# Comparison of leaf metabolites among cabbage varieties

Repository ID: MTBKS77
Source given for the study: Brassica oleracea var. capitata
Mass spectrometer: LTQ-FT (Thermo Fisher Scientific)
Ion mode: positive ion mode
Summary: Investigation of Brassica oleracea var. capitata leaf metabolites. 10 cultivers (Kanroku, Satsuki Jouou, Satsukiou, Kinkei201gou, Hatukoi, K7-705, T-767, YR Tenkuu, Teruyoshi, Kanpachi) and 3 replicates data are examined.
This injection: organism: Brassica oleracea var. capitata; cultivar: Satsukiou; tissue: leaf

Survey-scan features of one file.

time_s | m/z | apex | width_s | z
375 | 204.087 | 4.9e4 | 10 | -
376 | 384.150 | 6.5e4 | 10 | -
378 | 427.095 | 8.3e4 | 9 | -
378 | 325.121 | 7.5e4 | 12 | -
380 | 360.149 | 1.8e5 | 12 | 1
383 | 381.079 | 3.0e5 | 24 | -
383 | 723.195 | 1.7e5 | 20 | 1
383 | 494.153 | 1.7e5 | 30 | -
383 | 836.270 | 5.8e4 | 8 | -
383 | 343.122 | 5.8e4 | 6 | -
385 | 276.119 | 4.7e5 | 10 | 1
385 | 618.234 | 3.7e5 | 8 | 1
385 | 276.117 | 1.2e5 | 8 | -
385 | 276.114 | 6.5e4 | 10 | -
385 | 1065.311 | 5.5e4 | 14 | -
387 | 458.186 | 3.7e5 | 8 | -
387 | 157.097 | 6.1e4 | 8 | -
387 | 458.181 | 5.7e4 | 8 | -
387 | 458.173 | 5.1e4 | 8 | -
388 | 490.176 | 3.7e5 | 11 | 1
388 | 685.239 | 1.4e5 | 11 | -
388 | 1044.382 | 1.3e5 | 14 | 1
388 | 522.202 | 1.1e5 | 9 | -
388 | 326.116 | 6.9e4 | 7 | -
388 | 343.123 | 6.7e4 | 9 | -
388 | 543.132 | 5.9e4 | 12 | -
388 | 684.255 | 5.7e4 | 11 | -
388 | 487.165 | 5.0e4 | 11 | -
388 | 832.292 | 5.0e4 | 11 | -
388 | 652.229 | 4.9e4 | 12 | -
388 | 490.161 | 4.8e4 | 11 | -
390 | 360.150 | 4.9e5 | 23 | 1
390 | 702.266 | 2.8e5 | 15 | 1
390 | 503.208 | 9.0e4 | 7 | -
390 | 360.141 | 6.4e4 | 22 | -
390 | 380.032 | 5.6e4 | 14 | -
391 | 489.192 | 1.0e5 | 20 | 1
391 | 606.187 | 8.0e4 | 9 | -
391 | 264.070 | 7.3e4 | 15 | -
391 | 382.082 | 6.0e4 | 20 | -
394 | 504.192 | 4.1e5 | 8 | 1
394 | 264.071 | 3.8e5 | 13 | 1
394 | 264.066 | 6.6e4 | 12 | -
394 | 846.308 | 5.2e4 | 8 | -
396 | 677.179 | 1.0e5 | 9 | 1
396 | 623.214 | 1.0e5 | 11 | -
396 | 644.143 | 5.4e4 | 9 | -
397 | 361.153 | 6.2e4 | 8 | -
405 | 381.079 | 1.1e5 | 11 | -
405 | 263.016 | 1.0e5 | 14 | -
405 | 377.041 | 5.0e4 | 24 | -
407 | 242.087 | 1.2e5 | 11 | -
407 | 235.181 | 1.2e5 | 6 | -
408 | 610.283 | 1.2e5 | 25 | 1
410 | 380.032 | 7.8e4 | 22 | -
410 | 1118.721 | 5.0e4 | 18 | 1
414 | 424.040 | 1.0e6 | 8 | -
414 | 441.066 | 4.3e5 | 8 | -
414 | 424.035 | 1.7e5 | 11 | -
414 | 461.995 | 1.1e5 | 11 | -
414 | 441.061 | 6.8e4 | 11 | -
416 | 541.118 | 1.2e6 | 5 | 1
416 | 731.123 | 2.3e5 | 5 | -
416 | 541.111 | 1.7e5 | 5 | -
416 | 541.100 | 1.6e5 | 5 | -
416 | 308.089 | 1.6e5 | 7 | -
416 | 1495.840 | 1.0e5 | 13 | -
416 | 348.070 | 8.0e4 | 7 | -
416 | 223.447 | 6.4e4 | 10 | -
418 | 159.113 | 4.5e5 | 7 | -
418 | 477.120 | 3.8e5 | 5 | -
418 | 159.111 | 1.0e5 | 7 | -
418 | 342.139 | 9.0e4 | 9 | -
418 | 249.123 | 8.6e4 | 7 | -
418 | 159.112 | 8.3e4 | 9 | -
418 | 159.113 | 6.3e4 | 5 | -
420 | 613.158 | 5.3e4 | 7 | -
421 | 377.068 | 5.0e4 | 13 | -
428 | 235.180 | 1.6e5 | 41 | -
438 | 380.032 | 1.0e5 | 218 | 1
441 | 377.041 | 5.8e4 | 309 | 1
441 | 235.179 | 5.1e4 | 135 | -
452 | 376.029 | 5.5e4 | 201 | -
500 | 210.061 | 8.7e4 | 56 | -
571 | 235.180 | 1.4e5 | 66 | -
579 | 1118.721 | 8.8e4 | 278 | -
600 | 308.088 | 3.0e5 | 5 | -
600 | 308.085 | 2.3e5 | 5 | -
602 | 308.091 | 1.1e6 | 5 | -
602 | 377.067 | 1.2e5 | 7 | 1
615 | 402.087 | 1.1e5 | 13 | -
615 | 409.019 | 8.1e4 | 15 | 1
617 | 210.061 | 2.2e5 | 18 | 1
617 | 437.972 | 6.3e4 | 13 | -
620 | 235.180 | 1.3e5 | 19 | -
646 | 1119.724 | 5.7e4 | 274 | -
651 | 259.092 | 7.8e4 | 11 | -
651 | 332.134 | 5.1e4 | 11 | -
653 | 171.076 | 5.7e4 | 14 | -
661 | 235.180 | 1.4e5 | 44 | -
676 | 307.083 | 1.1e5 | 14 | 2
676 | 613.159 | 5.6e4 | 18 | 1
723 | 173.128 | 2.5e5 | 10 | -
723 | 173.126 | 6.0e4 | 8 | -
726 | 132.102 | 7.4e4 | 8 | -
727 | 173.128 | 5.8e5 | 11 | 1
727 | 263.142 | 2.7e5 | 8 | -
727 | 173.126 | 1.3e5 | 13 | -
727 | 173.129 | 7.8e4 | 11 | -
729 | 132.102 | 7.0e4 | 8 | -
731 | 263.140 | 9.5e4 | 14 | -
732 | 263.137 | 7.5e4 | 14 | -
732 | 1232.790 | 4.9e4 | 21 | -
734 | 313.119 | 5.3e4 | 9 | -
735 | 313.121 | 1.6e5 | 8 | -
735 | 182.081 | 1.1e5 | 8 | -
754 | 173.128 | 4.4e5 | 15 | 1
754 | 173.126 | 9.1e4 | 11 | -
754 | 173.129 | 6.4e4 | 12 | -
761 | 469.353 | 5.0e4 | 8 | -
770 | 323.069 | 1.1e5 | 6 | 2
770 | 645.130 | 7.7e4 | 8 | -
774 | 206.102 | 5.9e4 | 7 | -
776 | 235.180 | 1.7e5 | 54 | 1
776 | 469.353 | 5.2e4 | 19 | -
777 | 342.140 | 6.5e4 | 9 | -
791 | 469.353 | 5.4e4 | 20 | -
809 | 377.041 | 5.1e4 | 101 | -
815 | 469.353 | 5.1e4 | 70 | -
824 | 235.180 | 1.7e5 | 59 | -
826 | 325.139 | 6.0e5 | 11 | 1
826 | 325.137 | 1.1e5 | 11 | 1
830 | 380.032 | 9.0e4 | 194 | 1
877 | 235.180 | 1.8e5 | 33 | -
881 | 630.141 | 9.5e4 | 16 | -
882 | 207.113 | 6.5e5 | 9 | 1
882 | 166.086 | 4.1e5 | 11 | 1
882 | 207.112 | 1.4e5 | 9 | 1
882 | 207.110 | 1.1e5 | 9 | 1
882 | 166.084 | 7.1e4 | 11 | -
882 | 166.085 | 6.9e4 | 9 | -
882 | 166.087 | 6.3e4 | 11 | -
886 | 207.113 | 2.9e5 | 5 | 1
890 | 482.089 | 1.6e5 | 11 | 1
890 | 471.103 | 1.2e5 | 10 | -
890 | 385.106 | 1.1e5 | 11 | 1
897 | 429.132 | 6.8e4 | 11 | -
907 | 220.118 | 5.8e4 | 8 | -
915 | 354.078 | 3.2e5 | 10 | -
915 | 235.180 | 1.9e5 | 22 | -
928 | 235.180 | 2.0e5 | 22 | -
945 | 235.180 | 2.0e5 | 15 | -
958 | 235.180 | 2.0e5 | 13 | 1
969 | 392.148 | 1.1e5 | 11 | -
984 | 469.353 | 5.1e4 | 21 | 1
986 | 796.888 | 6.8e4 | 8 | -
991 | 448.193 | 1.6e5 | 8 | 1
996 | 355.102 | 9.1e5 | 12 | 1
996 | 355.099 | 1.5e5 | 12 | 1
996 | 380.032 | 1.2e5 | 206 | -
996 | 355.094 | 1.2e5 | 12 | 1
998 | 235.180 | 2.5e5 | 43 | 1
998 | 726.224 | 1.3e5 | 10 | 1
998 | 372.128 | 7.0e4 | 9 | 1
1010 | 810.916 | 1.5e5 | 298 | 2
1010 | 1118.721 | 1.3e5 | 144 | 1
1014 | 609.256 | 6.3e4 | 605 | -
1018 | 810.414 | 1.8e5 | 298 | 1
1026 | 205.097 | 2.9e5 | 12 | 1
1026 | 205.094 | 4.8e4 | 12 | -
1028 | 670.184 | 1.8e5 | 10 | 1
1028 | 246.124 | 1.5e5 | 12 | -
1028 | 857.248 | 1.3e5 | 7 | 1
1028 | 205.096 | 7.4e4 | 9 | -
1030 | 653.158 | 7.8e5 | 10 | 1
1030 | 1021.263 | 1.1e5 | 8 | 1
1030 | 1118.245 | 7.3e4 | 10 | 1
1030 | 1101.219 | 7.1e4 | 8 | 1
1030 | 573.201 | 5.0e4 | 8 | -
1032 | 369.111 | 8.8e5 | 12 | 1
1032 | 466.095 | 8.6e5 | 16 | 1
1032 | 817.173 | 3.9e5 | 12 | 1
1032 | 1101.696 | 2.5e5 | 16 | 1
1032 | 449.068 | 1.7e5 | 14 | 1
1032 | 369.108 | 1.6e5 | 14 | 1
1032 | 914.156 | 1.6e5 | 12 | 1
1032 | 369.102 | 1.4e5 | 12 | 1
1032 | 931.183 | 1.2e5 | 16 | 1
1032 | 834.200 | 1.1e5 | 12 | 1
1032 | 897.129 | 7.4e4 | 10 | 1
1032 | 817.130 | 7.1e4 | 12 | 1
1032 | 817.155 | 7.0e4 | 12 | 1
1036 | 483.121 | 2.0e5 | 19 | 1
1054 | 566.207 | 1.6e5 | 11 | 1
1058 | 235.180 | 2.6e5 | 22 | 1
1061 | 702.296 | 1.3e5 | 9 | 1
1082 | 236.184 | 5.6e4 | 57 | -
1093 | 235.180 | 2.7e5 | 45 | -
1095 | 386.050 | 2.5e5 | 9 | 1
1101 | 339.107 | 3.7e5 | 10 | 1
